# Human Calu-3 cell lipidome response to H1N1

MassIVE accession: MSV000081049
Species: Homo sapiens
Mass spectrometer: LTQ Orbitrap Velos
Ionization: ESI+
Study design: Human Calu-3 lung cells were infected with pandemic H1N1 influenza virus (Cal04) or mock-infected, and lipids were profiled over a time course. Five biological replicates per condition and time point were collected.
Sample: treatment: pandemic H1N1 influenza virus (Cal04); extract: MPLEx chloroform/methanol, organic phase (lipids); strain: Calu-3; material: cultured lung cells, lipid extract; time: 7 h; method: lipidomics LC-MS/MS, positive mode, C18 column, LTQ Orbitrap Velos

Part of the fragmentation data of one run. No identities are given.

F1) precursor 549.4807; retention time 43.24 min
{237.1776, 0.118} {238.2216, 0.168} {239.2168, 0.110} {369.0954, 0.052} {476.5066, 0.074} {491.3866, 0.055} {494.3033, 0.058} {507.5218, 0.082} {532.5080, 1.000} {533.3661, 0.250}

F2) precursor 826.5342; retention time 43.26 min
{184.0093, 0.297} {490.4388, 0.102} {508.5434, 0.089} {606.5426, 0.281} {641.7590, 0.161} {646.5225, 0.109} {767.6216, 0.192} {783.8612, 0.078} {790.5897, 0.130} {808.6161, 1.000}

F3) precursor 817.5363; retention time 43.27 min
{106.8886, 0.049} {149.1763, 0.046} {184.0708, 1.000} {185.0741, 0.081} {195.0002, 0.172} {219.1735, 0.058} {313.2675, 0.114} {433.2245, 0.315} {487.2145, 0.146} {505.2260, 0.441}

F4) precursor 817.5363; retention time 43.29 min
{433.2913, 0.270} {487.2400, 0.176} {505.3199, 0.878} {599.3723, 0.099} {632.5287, 0.137} {645.5114, 0.078} {758.5834, 0.118} {772.6476, 0.082} {785.6735, 0.105} {799.4758, 1.000}

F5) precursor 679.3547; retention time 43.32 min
{133.0845, 0.088} {184.0706, 1.000} {185.0745, 0.168} {271.8763, 0.052} {285.8703, 0.053} {289.2650, 0.054} {472.8335, 0.054} {526.3084, 0.053} {592.5193, 0.054} {632.2962, 0.054}

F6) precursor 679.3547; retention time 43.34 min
{184.0598, 0.166} {550.1721, 0.071} {559.2264, 0.072} {561.1866, 0.072} {592.3580, 0.076} {594.2354, 0.111} {619.2382, 0.106} {620.8198, 0.073} {661.3450, 0.692} {662.4485, 1.000}

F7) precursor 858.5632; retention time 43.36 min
{184.1294, 0.639} {566.0885, 0.155} {635.5468, 0.141} {673.7114, 0.963} {770.3250, 0.551} {771.5735, 0.427} {799.6342, 0.761} {822.6763, 0.191} {840.6533, 1.000} {841.5967, 0.170}

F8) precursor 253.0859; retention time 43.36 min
{95.0844, 0.139} {108.9252, 1.000} {109.0999, 0.106} {116.9665, 0.788} {126.9353, 0.117} {132.9611, 0.258} {150.9534, 0.131} {168.9818, 0.435} {195.0338, 0.233} {229.9204, 0.238}

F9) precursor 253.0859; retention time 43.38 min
{151.1418, 0.063} {168.8867, 0.058} {175.0102, 0.052} {192.9602, 0.416} {194.9960, 1.000} {207.1741, 0.120} {210.9601, 0.597} {217.1548, 0.092} {235.1644, 0.897} {236.2220, 0.064}

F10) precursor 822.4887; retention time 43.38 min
{164.0045, 0.075} {184.0708, 0.057} {219.1713, 0.162} {325.1481, 0.074} {368.1536, 0.287} {386.1635, 0.172} {586.3169, 0.367} {604.3276, 0.148} {766.4301, 0.068} {822.4922, 1.000}

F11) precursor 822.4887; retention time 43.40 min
{325.2021, 0.072} {368.1401, 0.234} {382.1703, 0.098} {386.1415, 0.197} {548.3717, 0.043} {586.3577, 1.000} {604.3603, 0.463} {763.4956, 0.051} {765.5095, 0.043} {766.4755, 0.370}

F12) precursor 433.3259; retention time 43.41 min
{98.9830, 1.000} {142.9371, 0.023} {149.0214, 0.414} {208.9506, 0.149} {210.9472, 0.158} {322.9111, 0.029}

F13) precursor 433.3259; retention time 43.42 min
{85.1040, 0.196} {127.0982, 0.477} {141.0713, 0.521} {210.8875, 0.081} {275.0848, 0.887} {289.0467, 1.000} {293.1649, 0.151} {307.2218, 0.149} {320.8685, 0.702} {322.9230, 0.529}

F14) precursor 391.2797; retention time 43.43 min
{71.0975, 0.050} {113.0852, 0.240} {148.9785, 0.757} {166.9634, 0.155} {261.0479, 0.229} {279.1026, 1.000} {373.4339, 0.040}

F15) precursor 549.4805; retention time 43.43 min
{95.0844, 0.476} {97.1000, 0.213} {109.0999, 0.303} {121.0996, 0.250} {123.1154, 0.210} {135.1151, 0.237} {137.1307, 0.126} {237.2183, 0.176} {239.2335, 0.118} {549.4802, 1.000}

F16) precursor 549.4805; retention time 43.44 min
{237.1921, 0.703} {239.1809, 0.449} {265.2410, 0.189} {293.2096, 0.153} {395.4451, 0.326} {475.5812, 0.104} {493.2783, 0.140} {531.4364, 1.000} {532.3807, 0.141} {540.7229, 0.181}

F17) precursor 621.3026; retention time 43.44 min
{147.1149, 0.036} {215.1400, 0.089} {223.0486, 0.098} {271.2019, 0.194} {279.1107, 0.147} {335.1726, 0.128} {433.1481, 0.283} {453.1165, 0.095} {509.1776, 0.216} {621.3014, 1.000}

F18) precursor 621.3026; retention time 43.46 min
{215.0818, 0.030} {241.1053, 0.055} {271.1743, 0.135} {279.1362, 0.069} {335.1826, 0.161} {433.1866, 0.177} {453.1632, 0.038} {509.1734, 0.392} {565.2531, 1.000} {604.5654, 0.032}

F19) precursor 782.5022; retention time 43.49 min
{146.9798, 0.077} {184.0707, 0.779} {219.1712, 1.000} {260.1609, 0.472} {303.1663, 0.221} {346.1716, 0.290} {577.5110, 0.023} {599.4921, 0.076} {641.5036, 0.022} {723.4838, 0.023}

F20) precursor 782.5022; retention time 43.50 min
{184.0095, 0.109} {219.1422, 0.053} {260.1281, 0.385} {303.1981, 0.063} {346.1726, 0.464} {564.3248, 1.000} {641.6234, 0.096} {721.6859, 0.059} {723.5143, 0.454} {764.6854, 0.115}

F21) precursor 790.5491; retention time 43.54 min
{184.1026, 0.532} {353.2576, 0.208} {435.2855, 0.155} {463.3266, 0.174} {605.5907, 0.586} {649.6156, 0.287} {731.5524, 0.543} {747.5582, 0.140} {772.6917, 1.000} {773.4778, 0.214}

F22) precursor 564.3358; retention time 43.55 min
{219.1713, 1.000} {260.1611, 0.309} {346.1716, 0.231}

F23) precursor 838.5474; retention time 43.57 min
{134.1461, 0.049} {176.9439, 0.052} {184.0706, 1.000} {200.0352, 0.049} {207.9955, 0.156} {219.1733, 0.058} {438.2239, 0.051} {600.4088, 0.050} {620.3048, 0.093} {659.9504, 0.050}

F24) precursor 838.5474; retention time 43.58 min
{398.1116, 0.118} {602.4490, 1.000} {617.5784, 0.121} {620.4027, 0.705} {631.6888, 0.171} {653.6547, 0.378} {778.6663, 0.145} {779.6617, 0.794} {782.4604, 0.554} {820.6721, 0.457}

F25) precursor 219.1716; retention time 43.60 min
{113.0308, 0.117} {133.9713, 0.134} {137.0913, 0.128} {141.0850, 0.235} {145.1664, 0.178} {149.1921, 0.165} {158.8879, 0.354} {177.8406, 0.123} {201.1089, 1.000} {202.1586, 0.198}

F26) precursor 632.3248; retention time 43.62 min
{163.1546, 0.234} {545.4321, 0.139} {562.2165, 0.408} {570.4570, 0.185} {572.1531, 0.161} {573.3877, 0.211} {576.3264, 0.357} {614.3728, 1.000} {615.3748, 0.355} {623.0786, 0.174}

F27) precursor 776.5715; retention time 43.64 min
{183.9841, 1.000} {184.9218, 0.072} {520.7013, 0.052} {591.5988, 0.155} {716.7738, 0.097} {717.6393, 0.183} {734.3257, 0.054} {741.7915, 0.052} {746.6151, 0.056} {758.5452, 0.155}

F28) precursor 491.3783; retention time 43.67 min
{383.0486, 0.110} {393.3785, 0.077} {431.1936, 0.094} {433.3427, 0.092} {447.0825, 0.095} {455.2463, 0.097} {469.1425, 0.130} {473.4642, 1.000} {474.3810, 0.217} {482.8096, 0.178}

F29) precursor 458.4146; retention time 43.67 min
{98.0952, 0.027} {116.1056, 0.033} {156.1361, 0.164} {174.1465, 0.963} {325.3059, 0.658} {440.4038, 0.055} {458.4142, 1.000}

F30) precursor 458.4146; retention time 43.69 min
{156.0762, 0.044} {174.0715, 0.360} {325.2843, 1.000} {326.3112, 0.022} {440.3537, 0.109} {441.4177, 0.085}

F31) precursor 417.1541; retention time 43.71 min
{159.0753, 0.060} {215.1307, 0.203} {222.9775, 0.130} {229.0213, 0.121} {279.0545, 0.418} {305.0594, 0.271} {335.1042, 0.465} {361.1683, 1.000} {399.3882, 0.169} {400.3214, 0.128}

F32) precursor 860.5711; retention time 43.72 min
{98.0363, 0.034} {184.0709, 1.000} {185.0754, 0.108} {207.9957, 0.120} {327.7263, 0.029} {449.1283, 0.033} {486.7734, 0.033} {503.1797, 0.044} {504.1856, 0.049} {773.5030, 0.076}

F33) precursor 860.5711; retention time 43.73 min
{476.2875, 0.368} {503.2397, 0.491} {504.1416, 0.669} {522.2574, 0.564} {675.8177, 0.705} {766.5315, 0.216} {773.6384, 1.000} {801.6766, 0.769} {842.6090, 0.952} {843.5497, 0.294}

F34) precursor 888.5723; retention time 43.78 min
{525.2793, 0.182} {703.8174, 0.292} {768.7114, 0.173} {801.5891, 1.000} {814.4813, 0.203} {824.9939, 0.185} {829.6058, 0.273} {869.8423, 0.325} {870.5900, 0.407} {871.5146, 0.214}

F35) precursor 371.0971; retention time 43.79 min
{116.9666, 0.227} {192.8946, 0.028} {195.0335, 1.000} {266.9957, 0.094} {268.9464, 0.084} {285.0061, 0.499} {299.0574, 0.033} {310.9928, 0.064} {329.0035, 0.044} {355.0654, 0.311}

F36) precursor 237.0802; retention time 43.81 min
{116.9666, 0.794} {134.9769, 0.101} {152.9872, 0.026} {195.0335, 1.000} {237.0802, 0.073}

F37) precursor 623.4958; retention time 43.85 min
{91.0531, 0.514} {93.0687, 0.364} {95.0844, 0.714} {105.0686, 0.356} {109.0999, 0.438} {117.0683, 0.412} {119.0840, 0.356} {131.0839, 0.445} {145.0991, 0.296} {623.4943, 1.000}

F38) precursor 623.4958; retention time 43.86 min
{143.0694, 0.078} {183.1547, 0.088} {239.1640, 0.086} {313.2685, 0.591} {337.3340, 0.290} {339.3075, 0.144} {367.2579, 0.177} {511.2654, 0.191} {567.2159, 1.000} {605.5209, 0.134}

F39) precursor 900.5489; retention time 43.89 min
{481.2121, 0.225} {715.7516, 0.660} {738.7051, 0.148} {792.5959, 0.170} {813.6462, 0.264} {815.6501, 1.000} {842.2113, 0.263} {865.1003, 0.227} {882.7190, 0.897} {883.7006, 0.410}

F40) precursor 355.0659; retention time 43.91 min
{103.0909, 0.092} {175.1615, 0.052} {255.1598, 0.080} {267.0048, 1.000} {267.9905, 0.043} {285.0030, 0.064} {295.1212, 0.054} {299.1977, 0.044} {337.2354, 0.206} {338.2728, 0.069}

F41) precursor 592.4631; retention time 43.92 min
{104.1058, 1.000} {124.9983, 0.039} {184.0709, 0.175} {592.4616, 0.424}

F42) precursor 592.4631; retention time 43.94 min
{515.4395, 0.257} {522.0577, 1.000} {532.2646, 0.194} {533.4088, 0.281} {534.5601, 0.193} {556.7495, 0.249} {557.4544, 0.174} {574.3511, 0.966} {575.3382, 0.910} {584.0306, 0.674}

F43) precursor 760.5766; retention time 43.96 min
{184.0043, 1.000} {281.0586, 0.028} {504.1520, 0.056} {505.1390, 0.043} {575.6753, 0.050} {601.6088, 0.049} {619.6357, 0.544} {700.5190, 0.025} {742.6093, 0.619} {743.6578, 0.088}

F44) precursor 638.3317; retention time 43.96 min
{184.0707, 1.000} {185.0743, 0.306} {186.0750, 0.134} {337.0184, 0.044} {393.0812, 0.076} {394.0855, 0.069} {525.1707, 0.081} {526.1759, 0.260} {581.2330, 0.072} {582.2377, 0.801}

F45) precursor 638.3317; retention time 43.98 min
{183.9572, 0.158} {185.0650, 0.050} {526.2867, 0.068} {553.1196, 0.031} {578.5629, 0.051} {580.3311, 0.033} {581.2557, 0.146} {582.2883, 1.000} {620.3387, 0.034} {621.4714, 0.115}

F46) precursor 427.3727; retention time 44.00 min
{93.0274, 0.023} {101.0585, 0.720} {111.0427, 1.000} {129.0529, 0.344} {155.8969, 0.021} {203.8690, 0.026} {253.7880, 0.021} {277.2593, 0.022} {321.2445, 0.021} {384.3542, 0.027}

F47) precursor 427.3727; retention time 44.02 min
{110.9887, 0.034} {128.9923, 0.112} {269.1732, 1.000} {287.1774, 0.239} {409.3234, 0.220} {410.3046, 0.047}

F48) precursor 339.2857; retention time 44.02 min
{95.0845, 0.153} {97.1001, 0.121} {109.0999, 0.109} {111.1155, 0.058} {121.0997, 0.123} {123.1152, 0.060} {135.1151, 0.126} {149.1306, 0.078} {265.2493, 0.067} {339.2853, 1.000}

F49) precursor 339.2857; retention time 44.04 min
{149.1497, 0.165} {247.2388, 0.175} {265.3272, 0.480} {279.1542, 0.193} {293.3385, 0.136} {303.3064, 0.156} {304.3057, 0.292} {321.2637, 1.000} {322.3694, 0.396} {339.2829, 0.455}

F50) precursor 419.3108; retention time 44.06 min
{106.8898, 0.028} {117.0681, 0.063} {128.9601, 0.022} {135.0795, 0.030} {149.0213, 1.000} {153.0530, 0.085} {170.2177, 0.027} {320.9690, 0.024}

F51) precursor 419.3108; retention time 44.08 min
{127.0109, 0.577} {148.9544, 0.163} {265.2798, 0.049} {273.9676, 0.032} {275.0418, 1.000} {289.1191, 0.046} {293.2076, 0.336} {359.2415, 0.033} {401.2708, 0.193} {402.3023, 0.064}

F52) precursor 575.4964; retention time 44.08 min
{95.0845, 0.505} {97.1001, 0.290} {109.0999, 0.332} {121.0997, 0.435} {123.1153, 0.236} {135.1151, 0.402} {149.1306, 0.197} {237.2181, 0.207} {265.2492, 0.206} {575.4960, 1.000}

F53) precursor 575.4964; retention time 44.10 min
{237.2711, 0.925} {247.2177, 0.258} {265.2859, 1.000} {293.3559, 0.260} {321.2203, 0.499} {501.5509, 0.452} {515.3862, 0.202} {557.4593, 0.317} {558.5699, 0.173} {559.3990, 0.180}

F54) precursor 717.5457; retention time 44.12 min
{184.0140, 1.000} {195.0259, 0.054} {217.1634, 0.113} {219.1171, 0.092} {482.1924, 0.171} {522.3527, 0.057} {523.4824, 0.051} {644.4359, 0.113} {699.6140, 0.310} {700.5472, 0.114}

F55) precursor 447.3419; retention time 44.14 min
{85.1178, 0.227} {141.0305, 1.000} {166.9974, 0.204} {289.1602, 0.898} {307.1095, 0.745} {343.0172, 0.188} {389.2824, 0.166} {429.3480, 0.395} {430.2114, 0.263} {431.1336, 0.663}

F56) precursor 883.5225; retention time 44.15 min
{95.0843, 0.100} {145.0995, 0.098} {184.0706, 1.000} {269.2219, 0.124} {283.0151, 0.273} {293.2242, 0.122} {311.2329, 0.323} {313.2690, 0.354} {367.2587, 0.235} {623.4966, 0.224}

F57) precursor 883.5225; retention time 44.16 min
{552.4586, 0.041} {621.5763, 0.051} {622.6957, 0.049} {623.6271, 1.000} {641.6215, 0.028} {796.6975, 0.057} {798.6493, 0.142} {807.8177, 0.030} {824.7090, 0.051} {865.6024, 0.199}

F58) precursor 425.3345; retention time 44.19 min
{327.1610, 0.302} {340.1894, 0.136} {365.2487, 0.387} {366.2860, 0.185} {367.2174, 0.245} {369.2840, 0.308} {381.2367, 0.126} {383.2172, 0.182} {407.3063, 1.000} {408.3549, 0.456}

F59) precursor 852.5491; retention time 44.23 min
{287.0219, 0.319} {634.4587, 0.175} {754.5999, 0.385} {764.6523, 0.175} {765.5546, 0.352} {767.6721, 0.186} {792.5873, 0.304} {793.6736, 1.000} {808.2565, 0.166} {834.7202, 0.393}

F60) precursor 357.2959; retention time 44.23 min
{115.0375, 0.421} {267.9642, 0.152} {267.9945, 0.051} {268.9920, 0.214} {285.0057, 0.212} {286.0062, 0.150} {287.0030, 1.000} {288.0021, 0.071} {316.8535, 0.444} {326.8495, 0.103}

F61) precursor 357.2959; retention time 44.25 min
{113.1212, 0.078} {114.9453, 0.326} {132.9985, 0.148} {227.0632, 0.151} {245.1048, 1.000} {266.9897, 0.040} {269.0342, 0.119} {297.0621, 0.058} {339.3395, 0.200} {340.2002, 0.096}

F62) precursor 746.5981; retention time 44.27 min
{183.9523, 1.000} {364.3422, 0.064} {383.3250, 0.036} {547.2773, 0.072} {563.6337, 0.029} {605.5589, 0.100} {686.6830, 0.028} {687.4585, 0.171} {728.4811, 0.134} {729.5459, 0.043}

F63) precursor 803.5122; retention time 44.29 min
{124.9981, 0.051} {155.0080, 0.048} {184.0707, 1.000} {185.0747, 0.112} {293.2227, 0.051} {311.2324, 0.091} {339.2846, 0.150} {385.2686, 0.045}

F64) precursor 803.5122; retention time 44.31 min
{184.0267, 0.490} {311.2908, 0.095} {339.3008, 0.464} {385.2232, 0.651} {662.5814, 0.079} {705.5645, 0.079} {729.5374, 0.148} {744.3544, 0.121} {767.7042, 0.136} {785.5833, 1.000}

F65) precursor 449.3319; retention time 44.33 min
{193.0888, 0.149} {351.1798, 0.151} {375.2871, 0.148} {389.2474, 0.330} {393.0512, 1.000} {406.0236, 0.158} {414.2341, 0.136} {431.3311, 0.976} {432.3665, 0.381} {433.1950, 0.190}

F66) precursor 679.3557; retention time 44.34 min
{99.0411, 0.051} {102.9837, 0.055} {133.0845, 0.153} {184.0708, 1.000} {185.0743, 0.147} {292.2292, 0.078} {309.2757, 0.117} {528.9734, 0.051} {644.3387, 0.051} {651.3407, 0.061}

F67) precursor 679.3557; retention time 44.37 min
{184.0549, 0.297} {309.3148, 0.097} {603.6436, 0.081} {619.0667, 0.068} {621.1169, 0.082} {633.3502, 0.066} {647.7621, 0.089} {649.1051, 0.072} {661.2328, 0.519} {662.4927, 1.000}

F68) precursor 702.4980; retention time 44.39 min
{184.0002, 1.000} {220.0381, 0.047} {306.1248, 0.067} {468.3047, 0.042} {484.2116, 0.334} {503.4224, 0.072} {524.2975, 0.158} {643.4780, 0.055} {684.6704, 0.050} {685.6287, 0.089}

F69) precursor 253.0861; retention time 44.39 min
{95.0844, 0.111} {108.9251, 0.702} {116.9664, 0.469} {126.9355, 0.123} {132.9611, 0.218} {150.9533, 0.172} {168.9817, 1.000} {192.9999, 0.145} {195.0328, 0.407} {229.9200, 0.252}

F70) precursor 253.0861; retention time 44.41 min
{59.0593, 0.250} {169.0619, 0.048} {177.0953, 0.063} {193.0442, 0.345} {195.0204, 1.000} {207.2069, 0.168} {211.0052, 0.629} {217.2451, 0.205} {235.1616, 0.679} {236.1926, 0.069}

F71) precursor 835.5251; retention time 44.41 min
{133.0988, 0.036} {146.9789, 0.061} {155.0065, 0.035} {184.0706, 1.000} {185.0735, 0.112} {207.9959, 0.048} {479.1783, 0.037} {567.4260, 0.064} {652.5304, 0.064} {748.4840, 0.466}

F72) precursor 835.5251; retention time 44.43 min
{479.2367, 0.113} {650.7294, 0.082} {737.6404, 0.086} {748.4757, 1.000} {750.6622, 0.225} {768.3027, 0.063} {776.5493, 0.428} {777.3750, 0.099} {816.9963, 0.167} {817.6820, 0.224}

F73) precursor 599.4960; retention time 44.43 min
{91.0531, 0.311} {93.0687, 0.636} {95.0844, 1.000} {97.1000, 0.314} {107.0841, 0.375} {109.0999, 0.595} {119.0842, 0.262} {121.0996, 0.645} {135.1146, 0.337} {313.2695, 0.256}

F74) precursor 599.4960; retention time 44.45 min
{311.2612, 0.208} {313.2357, 1.000} {319.2310, 0.050} {337.3049, 0.058} {339.3827, 0.214} {525.4987, 0.060} {541.3262, 0.071} {581.3480, 0.155} {582.3361, 0.078} {590.9240, 0.146}

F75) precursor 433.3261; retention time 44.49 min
{98.9831, 1.000} {149.0215, 0.278} {208.9502, 0.137} {210.9471, 0.146} {212.9430, 0.020}

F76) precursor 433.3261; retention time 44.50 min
{127.0683, 0.230} {141.0889, 0.249} {208.9299, 0.073} {211.0027, 0.090} {275.1159, 0.618} {289.1011, 0.494} {293.1515, 0.078} {318.9596, 0.082} {320.8928, 1.000} {322.9121, 0.703}

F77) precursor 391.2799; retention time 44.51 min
{113.0698, 0.223} {148.9451, 0.748} {166.9482, 0.168} {261.0657, 0.191} {279.0969, 1.000} {373.2484, 0.047}

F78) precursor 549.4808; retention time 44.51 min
{95.0844, 0.436} {97.1000, 0.173} {109.0998, 0.329} {121.0996, 0.275} {123.1153, 0.209} {135.1150, 0.260} {137.1305, 0.131} {237.2182, 0.112} {239.2334, 0.101} {549.4803, 1.000}

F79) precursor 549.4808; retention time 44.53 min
{135.1568, 0.165} {209.2233, 0.169} {219.1862, 0.274} {237.2572, 0.719} {239.2384, 0.457} {265.2946, 0.259} {313.2514, 0.527} {531.4175, 1.000} {532.4319, 0.398} {540.5230, 0.255}

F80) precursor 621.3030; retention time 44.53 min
{215.1400, 0.085} {223.0486, 0.096} {227.1974, 0.046} {271.2019, 0.204} {279.1107, 0.128} {335.1726, 0.124} {433.1483, 0.292} {453.1164, 0.098} {509.1783, 0.198} {621.3014, 1.000}

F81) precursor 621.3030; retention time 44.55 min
{241.1156, 0.080} {271.1410, 0.135} {279.0868, 0.034} {335.1139, 0.135} {433.1351, 0.187} {453.0750, 0.041} {509.2674, 0.455} {561.4411, 0.034} {565.2701, 1.000} {604.4764, 0.031}

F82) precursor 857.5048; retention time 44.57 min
{184.0711, 0.020} {282.9537, 1.000} {575.5089, 0.448} {597.5077, 0.559} {615.5513, 0.059} {621.3798, 0.022} {772.5145, 0.038} {798.5831, 0.040} {839.5570, 0.022}

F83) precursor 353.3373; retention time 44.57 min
{95.0842, 0.476} {97.1002, 0.348} {109.0996, 0.501} {116.9665, 0.402} {123.1152, 0.317} {135.1152, 0.198} {151.1456, 0.187} {274.9652, 0.234} {285.2750, 1.000} {330.9188, 0.271}

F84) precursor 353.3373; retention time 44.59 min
{265.2386, 0.038} {283.1719, 0.111} {285.2845, 1.000} {293.0181, 0.051} {295.2147, 0.068} {297.2249, 0.064} {311.0585, 0.044} {317.3189, 0.123} {335.2498, 0.443} {336.1956, 0.049}

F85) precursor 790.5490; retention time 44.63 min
{184.0737, 0.224} {587.5914, 0.081} {605.6907, 0.715} {649.5800, 0.081} {699.1404, 0.079} {705.8466, 0.075} {731.6003, 1.000} {747.9346, 0.073} {772.5800, 0.622} {773.6526, 0.168}

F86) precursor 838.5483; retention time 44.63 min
{184.0709, 1.000} {207.9951, 0.132} {219.1722, 0.055} {257.1485, 0.054} {368.1573, 0.051} {402.1584, 0.107} {602.3135, 0.104} {620.3270, 0.101} {655.6151, 0.039} {782.4271, 0.133}

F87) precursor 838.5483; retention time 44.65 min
{184.0447, 0.380} {402.3390, 0.436} {586.3296, 0.446} {602.3832, 0.838} {604.3177, 0.205} {620.2871, 0.484} {653.6577, 0.385} {779.6534, 0.557} {782.5359, 1.000} {820.6743, 0.474}

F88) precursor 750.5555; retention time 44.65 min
{100.1109, 0.066} {124.9983, 0.021} {146.9799, 0.046} {184.0707, 1.000} {185.0743, 0.079} {186.0751, 0.022} {567.4314, 0.043} {750.5528, 0.316}

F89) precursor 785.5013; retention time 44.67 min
{91.0531, 0.135} {93.0688, 0.132} {95.0844, 0.161} {98.9830, 0.140} {121.0997, 0.133} {131.0838, 0.157} {155.0084, 0.796} {184.0708, 1.000} {211.0336, 0.374} {785.5015, 0.385}

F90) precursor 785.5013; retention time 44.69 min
{184.0739, 0.224} {211.0081, 0.201} {293.2826, 0.242} {339.3491, 0.374} {367.2050, 0.166} {475.2765, 1.000} {649.6018, 0.295} {726.5100, 0.508} {729.4475, 0.445} {767.5403, 0.487}

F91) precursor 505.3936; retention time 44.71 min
{234.1151, 0.147} {417.2686, 0.266} {445.3770, 0.152} {446.2672, 0.262} {447.3344, 0.135} {459.6641, 0.135} {461.7154, 0.143} {487.3785, 1.000} {488.3903, 0.452} {497.5348, 0.162}

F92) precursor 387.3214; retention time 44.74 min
{95.0844, 1.000} {97.1000, 0.465} {105.0686, 0.480} {109.0999, 0.688} {111.1155, 0.254} {121.0632, 0.159} {123.1153, 0.424} {137.1307, 0.197} {249.2547, 0.059} {267.2648, 0.140}

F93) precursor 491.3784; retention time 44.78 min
{155.0109, 0.137} {318.8214, 0.188} {341.1010, 0.151} {397.2133, 0.167} {431.3117, 0.244} {446.5466, 0.265} {455.2419, 0.170} {473.3467, 1.000} {474.3330, 0.308} {482.9312, 0.160}

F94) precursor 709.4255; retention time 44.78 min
{133.0846, 0.055} {146.9806, 0.095} {184.0706, 1.000} {185.0740, 0.148} {186.0750, 0.104} {262.2496, 0.056} {352.6985, 0.052} {415.3487, 0.050} {526.4551, 0.161} {650.4458, 0.062}

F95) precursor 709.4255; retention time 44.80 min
{184.0593, 0.280} {482.4781, 1.000} {483.4231, 0.781} {521.4011, 0.140} {648.8372, 0.186} {650.3989, 0.562} {677.0948, 0.116} {690.6848, 0.136} {691.6261, 0.767} {692.5546, 0.345}

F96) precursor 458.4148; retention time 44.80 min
{98.0954, 0.028} {116.1056, 0.022} {156.1363, 0.136} {174.1466, 1.000} {325.3061, 0.490} {440.4041, 0.049} {458.4144, 0.837}

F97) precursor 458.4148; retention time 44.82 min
{156.0842, 0.039} {174.0824, 0.427} {325.2699, 1.000} {326.3213, 0.026} {440.4043, 0.121} {441.3400, 0.092} {458.4202, 0.553}

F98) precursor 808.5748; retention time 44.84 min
{183.9844, 0.212} {482.4203, 0.040} {625.4859, 0.119} {667.4015, 0.107} {683.3875, 0.051} {685.6642, 0.043} {735.3120, 0.045} {749.5050, 1.000} {750.4449, 0.049} {790.5769, 0.704}

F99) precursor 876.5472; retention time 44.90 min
{615.4553, 0.208} {691.4047, 0.175} {693.5544, 0.177} {722.9153, 0.175} {791.5854, 0.929} {817.0188, 0.358} {817.7139, 1.000} {858.5391, 0.617} {859.5676, 0.352} {860.9341, 0.273}

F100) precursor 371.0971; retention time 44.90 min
{116.9666, 0.306} {192.8951, 0.028} {195.0334, 1.000} {266.9956, 0.083} {268.9463, 0.069} {285.0060, 0.421} {299.0576, 0.028} {310.9930, 0.042} {329.0021, 0.026} {355.0653, 0.153}

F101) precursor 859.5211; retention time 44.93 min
{184.0706, 0.840} {185.0741, 0.101} {283.0149, 1.000} {284.0186, 0.320} {285.0191, 0.208} {503.1790, 0.075} {575.4927, 0.059} {576.4967, 0.067} {577.5019, 0.203} {599.4903, 0.056}

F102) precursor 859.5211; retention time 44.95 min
{282.9699, 0.593} {284.0708, 0.169} {503.2395, 0.248} {521.2437, 0.116} {576.4928, 0.094} {577.5428, 0.249} {599.4126, 1.000} {617.5237, 0.134} {800.7502, 0.182} {841.5177, 0.508}

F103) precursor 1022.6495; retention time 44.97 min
{150.9735, 0.051} {184.0682, 0.060} {273.9803, 0.056} {286.9865, 1.000} {320.8287, 0.055} {463.2187, 0.062} {879.4913, 0.058} {893.3527, 0.056} {903.4838, 0.611} {1007.9126, 0.060}

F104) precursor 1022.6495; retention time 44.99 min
{518.5916, 0.112} {536.5526, 0.074} {842.7523, 0.085} {860.7354, 0.075} {903.5819, 0.915} {904.4995, 0.162} {937.4160, 0.077} {949.5286, 0.082} {1004.6083, 1.000} {1005.5433, 0.388}

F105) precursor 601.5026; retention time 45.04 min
{91.0530, 0.347} {95.0844, 0.552} {105.0686, 0.248} {109.0999, 0.306} {119.0840, 0.354} {133.0994, 0.242} {313.2701, 0.490} {314.2728, 1.000} {315.2761, 0.516} {601.5025, 0.583}

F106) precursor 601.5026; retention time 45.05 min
{203.2412, 0.035} {204.1753, 0.033} {245.1325, 0.030} {270.1352, 0.097} {271.1187, 0.046} {289.2696, 0.035} {313.2231, 0.856} {314.3267, 1.000} {315.2345, 0.683} {343.2399, 0.034}

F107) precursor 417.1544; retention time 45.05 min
{147.1150, 0.118} {161.1305, 0.015} {189.1613, 0.019} {215.1402, 0.037} {223.0489, 0.041} {228.9995, 0.186} {279.1109, 0.044} {305.0299, 0.038} {361.0922, 0.090} {417.1537, 1.000}

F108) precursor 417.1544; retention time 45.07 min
{187.1579, 0.039} {215.1307, 0.186} {223.0486, 0.165} {229.0446, 0.163} {271.2500, 0.068} {279.1169, 0.513} {305.1127, 0.280} {335.1544, 0.852} {361.1189, 1.000} {399.3142, 0.081}

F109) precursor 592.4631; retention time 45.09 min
{104.1057, 1.000} {124.9982, 0.041} {184.0707, 0.193} {451.4082, 0.045} {592.4612, 0.436}

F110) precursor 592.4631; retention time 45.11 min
{280.1298, 0.196} {364.3251, 0.286} {451.3674, 1.000} {505.4371, 0.180} {515.5341, 0.081} {573.7093, 0.065} {574.5505, 0.610} {575.5084, 0.377} {583.8648, 0.099} {584.6025, 0.056}

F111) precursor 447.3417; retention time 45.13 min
{99.0722, 0.081} {141.0728, 0.542} {148.9672, 0.045} {166.9994, 0.076} {289.0524, 0.578} {307.1319, 1.000} {429.3380, 0.051} {431.0848, 0.026}

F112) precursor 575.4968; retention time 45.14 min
{93.0688, 0.126} {95.0844, 0.593} {97.1000, 0.214} {109.0999, 0.386} {121.0997, 0.296} {123.1153, 0.238} {135.1151, 0.292} {137.1307, 0.130} {149.1304, 0.115} {575.4958, 1.000}

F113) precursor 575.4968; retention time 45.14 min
{135.0113, 0.252} {149.1154, 0.239} {237.1345, 0.742} {239.1465, 0.527} {263.2507, 0.652} {265.1964, 0.907} {319.1997, 1.000} {321.3348, 0.261} {339.3315, 0.214} {557.5760, 0.238}

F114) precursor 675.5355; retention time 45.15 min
{184.0115, 1.000} {407.3758, 0.022} {466.5639, 0.024} {486.7560, 0.021} {579.7524, 0.020} {587.2528, 0.052} {617.4734, 0.022} {657.5995, 0.240} {658.4681, 0.032}

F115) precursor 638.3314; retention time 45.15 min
{184.0708, 1.000} {185.0743, 0.302} {186.0753, 0.140} {393.0809, 0.022} {514.4506, 0.069} {525.1740, 0.022} {526.1741, 0.068} {581.2329, 0.026} {582.2362, 0.218}

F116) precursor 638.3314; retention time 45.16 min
{184.1196, 0.063} {421.1723, 0.029} {453.4744, 0.021} {514.4625, 1.000} {581.1850, 0.114} {582.2512, 0.708} {619.8992, 0.040} {620.5390, 0.035}

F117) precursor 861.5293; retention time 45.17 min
{124.9975, 0.078} {128.0709, 0.057} {184.0703, 1.000} {185.0741, 0.077} {290.8891, 0.061} {324.6991, 0.064} {605.9571, 0.056} {633.2834, 0.060} {699.4905, 0.130} {861.5391, 0.176}

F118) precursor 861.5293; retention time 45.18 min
{184.1689, 0.084} {505.2601, 0.141} {523.1237, 0.128} {599.6062, 0.288} {600.5110, 0.267} {601.5134, 1.000} {802.7186, 0.099} {817.8444, 0.089} {829.5287, 0.083} {843.5852, 0.302}
